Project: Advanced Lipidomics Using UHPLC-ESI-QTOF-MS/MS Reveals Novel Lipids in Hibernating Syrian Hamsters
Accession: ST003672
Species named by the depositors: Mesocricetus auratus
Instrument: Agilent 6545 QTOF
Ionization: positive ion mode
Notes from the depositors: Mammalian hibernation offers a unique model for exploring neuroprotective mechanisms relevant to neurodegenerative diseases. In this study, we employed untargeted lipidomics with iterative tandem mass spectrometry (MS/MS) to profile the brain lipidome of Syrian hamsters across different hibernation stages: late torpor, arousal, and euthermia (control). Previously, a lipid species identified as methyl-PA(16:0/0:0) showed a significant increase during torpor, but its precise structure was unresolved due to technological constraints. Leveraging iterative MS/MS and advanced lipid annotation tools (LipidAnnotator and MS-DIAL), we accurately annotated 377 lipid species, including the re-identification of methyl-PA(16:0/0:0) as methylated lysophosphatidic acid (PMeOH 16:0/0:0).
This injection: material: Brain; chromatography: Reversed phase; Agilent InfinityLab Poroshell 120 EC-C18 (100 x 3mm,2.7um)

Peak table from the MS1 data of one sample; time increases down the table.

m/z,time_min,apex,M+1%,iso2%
808.619,12.39,1.6e3,48,-
817.713,12.39,1.4e3,61,-
812.653,12.39,1.2e3,58,26
655.597,12.39,1.0e3,-,-
619.527,12.39,8.1e2,-,-
614.573,12.39,7.8e2,-,-
425.398,12.39,6.5e2,-,-
1036.357,12.39,5.6e2,72,-
782.686,12.39,5.0e2,-,-
853.755,12.39,4.4e2,-,-
834.632,12.39,4.3e2,-,-
285.336,12.39,4.1e2,-,-
994.329,12.39,6.0e2,87,62
216.959,12.39,5.1e2,-,-
1035.356,12.39,4.7e2,-,-
827.708,12.39,4.2e2,-,-
202.217,12.39,4.0e2,-,-
796.698,12.39,3.9e2,-,-
992.940,12.39,3.8e2,-,-
629.549,12.42,5.0e2,-,-
234.185,12.42,3.7e2,-,-
957.736,12.42,4.3e2,-,-
672.527,12.42,4.1e2,-,-
169.967,12.42,3.8e2,-,-
159.000,12.43,4.0e2,-,-
656.583,12.43,5.7e2,-,-
825.728,12.43,4.8e2,-,-
142.141,12.43,4.7e2,-,-
695.633,12.43,4.3e2,-,-
689.547,12.44,1.4e3,53,-
852.748,12.44,7.8e2,-,-
663.532,12.44,6.8e2,-,-
607.567,12.44,4.8e2,-,-
1048.842,12.44,4.8e2,-,-
433.005,12.44,4.5e2,-,-
621.628,12.44,4.5e2,58,-
990.790,12.44,4.4e2,-,-
388.317,12.44,4.2e2,-,-
395.357,12.44,4.1e2,-,-
732.545,12.44,3.9e2,-,-
140.143,12.44,3.8e2,-,-
1129.316,12.44,1.4e3,102,79
1128.314,12.44,1.1e3,-,-
647.557,12.44,1.0e3,42,-
858.696,12.44,8.5e2,53,-
699.593,12.44,5.5e2,-,-
694.636,12.44,5.2e2,-,-
633.580,12.44,5.0e2,-,-
445.380,12.44,4.3e2,-,-
709.644,12.44,4.0e2,-,-
642.601,12.44,3.8e2,-,-
1058.815,12.47,1.7e3,72,-
1116.867,12.47,1.3e3,75,-
823.713,12.47,8.1e2,-,-
840.719,12.47,4.2e2,-,-
841.691,12.47,4.0e2,-,-
1024.841,12.49,6.2e2,73,49
966.788,12.49,5.5e2,-,-
853.755,12.49,4.8e2,-,-
853.724,12.49,4.0e2,-,-
666.686,12.50,7.8e2,-,-
657.580,12.50,7.7e2,-,-
849.678,12.50,7.0e2,-,-
734.713,12.50,6.5e2,-,-
667.690,12.50,6.1e2,-,-
1050.855,12.50,5.6e2,-,-
992.803,12.50,5.1e2,65,-
118.123,12.50,4.6e2,-,-
285.029,12.50,3.7e2,-,-
696.694,12.50,5.0e2,-,-
385.178,12.50,5.0e2,-,-
800.654,12.50,4.4e2,76,-
880.722,12.50,4.2e2,-,-
851.745,12.51,1.2e3,-,-
650.643,12.51,8.6e2,-,-
672.627,12.51,7.8e2,63,-
564.358,12.51,5.1e2,-,-
740.722,12.51,5.0e2,-,-
256.998,12.51,4.5e2,-,-
725.641,12.51,9.0e2,69,-
631.563,12.51,5.5e2,-,-
639.622,12.51,5.1e2,-,-
823.665,12.51,4.5e2,-,-
429.376,12.51,4.4e2,-,-
632.634,12.51,4.2e2,-,-
682.673,12.51,3.8e2,-,-
824.665,12.51,3.8e2,-,-
1068.347,12.52,5.3e2,92,95
627.604,12.52,4.8e2,-,-
456.285,12.52,4.6e2,-,-
688.521,12.52,4.4e2,-,-
937.739,12.52,8.7e2,70,-
684.613,12.52,6.8e2,-,-
339.001,12.52,4.3e2,-,-
830.666,12.52,3.9e2,-,-
837.729,12.53,9.0e2,-,-
1109.376,12.53,7.5e2,101,75
737.571,12.54,1.5e3,41,-
1034.814,12.54,1.4e3,66,26
1092.868,12.54,1.0e3,83,41
